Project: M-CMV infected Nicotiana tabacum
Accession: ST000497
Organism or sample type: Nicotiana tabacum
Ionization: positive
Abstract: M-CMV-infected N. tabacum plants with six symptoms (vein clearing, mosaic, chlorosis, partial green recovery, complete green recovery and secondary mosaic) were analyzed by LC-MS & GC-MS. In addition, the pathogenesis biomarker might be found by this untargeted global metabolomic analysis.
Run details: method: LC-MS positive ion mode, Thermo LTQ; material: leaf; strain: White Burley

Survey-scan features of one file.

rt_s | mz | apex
307 | 509.6 | 2.6e4
307 | 739.7 | 2.1e4
307 | 963.9 | 1.9e4
307 | 990.7 | 1.8e4
307 | 711.4 | 1.7e4
307 | 856.7 | 1.7e4
307 | 738.8 | 1.6e4
307 | 365.5 | 1.6e4
307 | 689.5 | 1.3e4
307 | 403.5 | 1.3e4
307 | 919.6 | 1.3e4
307 | 331.6 | 4.6e4
307 | 685.5 | 2.3e4
307 | 413.4 | 1.9e4
307 | 971.2 | 1.9e4
307 | 254.2 | 1.8e4
307 | 723.6 | 1.8e4
307 | 787.8 | 1.7e4
307 | 806.3 | 1.6e4
307 | 614.7 | 1.5e4
307 | 237.2 | 1.5e4
307 | 654.4 | 6.4e4
307 | 440.6 | 5.4e4
307 | 750.9 | 4.6e4
307 | 354.5 | 4.1e4
307 | 946.8 | 3.7e4
307 | 867.7 | 3.6e4
307 | 441.5 | 3.5e4
307 | 941.5 | 3.4e4
307 | 939.9 | 3.3e4
307 | 769.6 | 3.0e4
307 | 857.8 | 2.9e4
307 | 271.4 | 2.4e4
307 | 861.3 | 2.4e4
307 | 882.5 | 2.3e4
307 | 745.5 | 2.2e4
307 | 506.4 | 2.2e4
307 | 860.5 | 1.9e4
307 | 772.5 | 1.9e4
307 | 455.4 | 1.9e4
307 | 692.4 | 1.8e4
307 | 775.5 | 1.7e4
307 | 839.7 | 1.7e4
307 | 706.4 | 1.6e4
307 | 336.4 | 1.5e4
307 | 679.9 | 1.5e4
307 | 891.7 | 1.4e4
307 | 522.5 | 1.4e4
308 | 848.1 | 6.3e4
308 | 317.4 | 4.6e4
308 | 844.2 | 4.1e4
308 | 651.6 | 3.4e4
308 | 149.2 | 2.5e4
308 | 453.5 | 2.5e4
308 | 446.4 | 2.2e4
308 | 414.6 | 2.1e4
308 | 866.0 | 1.8e4
308 | 752.0 | 7.4e4
308 | 753.1 | 6.7e4
308 | 757.3 | 6.6e4
308 | 799.7 | 4.8e4
308 | 794.4 | 4.5e4
308 | 866.8 | 3.8e4
308 | 231.2 | 2.8e4
308 | 489.5 | 2.8e4
308 | 502.4 | 2.7e4
308 | 253.3 | 1.8e4
308 | 923.0 | 1.5e4
308 | 505.3 | 1.5e4
309 | 668.3 | 5.1e4
309 | 340.3 | 5.0e4
309 | 943.3 | 4.3e4
309 | 339.3 | 4.3e4
309 | 330.3 | 4.2e4
309 | 269.3 | 3.8e4
309 | 217.2 | 3.6e4
309 | 335.4 | 3.4e4
309 | 796.8 | 2.5e4
309 | 862.5 | 2.5e4
309 | 665.1 | 2.5e4
309 | 239.2 | 2.4e4
309 | 977.3 | 2.2e4
309 | 756.5 | 2.2e4
309 | 589.6 | 2.1e4
309 | 799.0 | 2.1e4
309 | 765.6 | 1.9e4
309 | 976.3 | 1.7e4
309 | 916.1 | 1.4e4
309 | 670.6 | 1.3e4
309 | 223.2 | 1.3e4
309 | 598.7 | 1.3e4
309 | 617.6 | 7.6e4
309 | 331.3 | 3.0e4
309 | 691.5 | 2.5e4
309 | 293.3 | 2.0e4
309 | 780.7 | 1.9e4
309 | 913.6 | 1.8e4
309 | 270.5 | 1.7e4
309 | 929.6 | 1.5e4
309 | 931.9 | 1.3e4
310 | 257.2 | 5.9e4
310 | 964.7 | 3.8e4
310 | 553.6 | 3.3e4
310 | 727.7 | 2.6e4
310 | 785.4 | 1.8e4
310 | 417.3 | 1.6e4
310 | 849.8 | 1.5e4
310 | 706.8 | 1.5e4
310 | 708.5 | 1.4e4
310 | 835.0 | 1.3e4
310 | 443.2 | 5.7e4
310 | 696.4 | 4.3e4
310 | 679.5 | 3.1e4
310 | 967.0 | 2.8e4
310 | 710.3 | 2.5e4
310 | 779.7 | 2.2e4
310 | 872.9 | 1.9e4
310 | 983.8 | 1.6e4
310 | 731.6 | 1.6e4
310 | 442.5 | 1.5e4
310 | 551.5 | 1.5e4
310 | 545.8 | 1.4e4
310 | 275.3 | 7.5e4
310 | 297.3 | 2.3e4
310 | 711.7 | 1.8e4
310 | 885.2 | 1.5e4
310 | 963.2 | 1.4e4
311 | 567.5 | 5.7e4
311 | 677.8 | 3.4e4
311 | 777.7 | 2.5e4
311 | 631.4 | 2.2e4
311 | 811.3 | 1.7e4
311 | 706.0 | 1.7e4
311 | 942.5 | 1.5e4
311 | 807.8 | 1.4e4
311 | 158.2 | 1.3e4
311 | 333.4 | 6.5e4
311 | 694.4 | 3.2e4
311 | 635.7 | 3.1e4
311 | 306.4 | 2.9e4
311 | 731.1 | 2.3e4
311 | 882.6 | 1.7e4
311 | 814.6 | 1.3e4
312 | 716.3 | 7.6e4
312 | 361.4 | 4.5e4
312 | 387.4 | 4.2e4
312 | 721.7 | 3.6e4
312 | 383.4 | 3.0e4
312 | 409.4 | 2.6e4
312 | 693.6 | 2.0e4
312 | 913.8 | 1.9e4
312 | 797.8 | 1.9e4
312 | 811.8 | 1.8e4
312 | 515.5 | 1.7e4
312 | 790.9 | 1.6e4
312 | 599.3 | 1.5e4
312 | 990.6 | 1.5e4
312 | 758.9 | 1.5e4
312 | 465.4 | 1.4e4
312 | 782.9 | 1.4e4
312 | 851.6 | 1.4e4
312 | 313.4 | 1.4e4
312 | 610.6 | 1.4e4
312 | 529.6 | 4.5e4
312 | 294.3 | 4.1e4
312 | 489.6 | 3.5e4
312 | 91.0 | 3.4e4
312 | 396.4 | 3.1e4
312 | 309.4 | 2.8e4
312 | 865.0 | 2.4e4
312 | 743.6 | 2.3e4
312 | 266.3 | 2.2e4
312 | 369.5 | 2.1e4
312 | 623.5 | 1.9e4
312 | 283.4 | 1.8e4
312 | 229.2 | 1.7e4
312 | 791.7 | 1.6e4
312 | 823.6 | 1.6e4
312 | 191.3 | 1.6e4
312 | 886.6 | 1.5e4
312 | 401.5 | 1.4e4
312 | 892.9 | 1.4e4
312 | 737.9 | 1.4e4
312 | 785.1 | 1.4e4
312 | 464.4 | 1.3e4
312 | 867.0 | 1.3e4
312 | 516.7 | 1.3e4
312 | 249.2 | 7.1e4
312 | 407.5 | 5.8e4
312 | 265.2 | 5.4e4
312 | 263.3 | 4.2e4
312 | 195.1 | 4.1e4
312 | 310.3 | 3.8e4
312 | 289.3 | 3.2e4
312 | 755.1 | 2.6e4
312 | 813.5 | 2.2e4
312 | 753.8 | 2.1e4
312 | 854.7 | 2.0e4
312 | 852.5 | 1.9e4
312 | 429.3 | 1.6e4
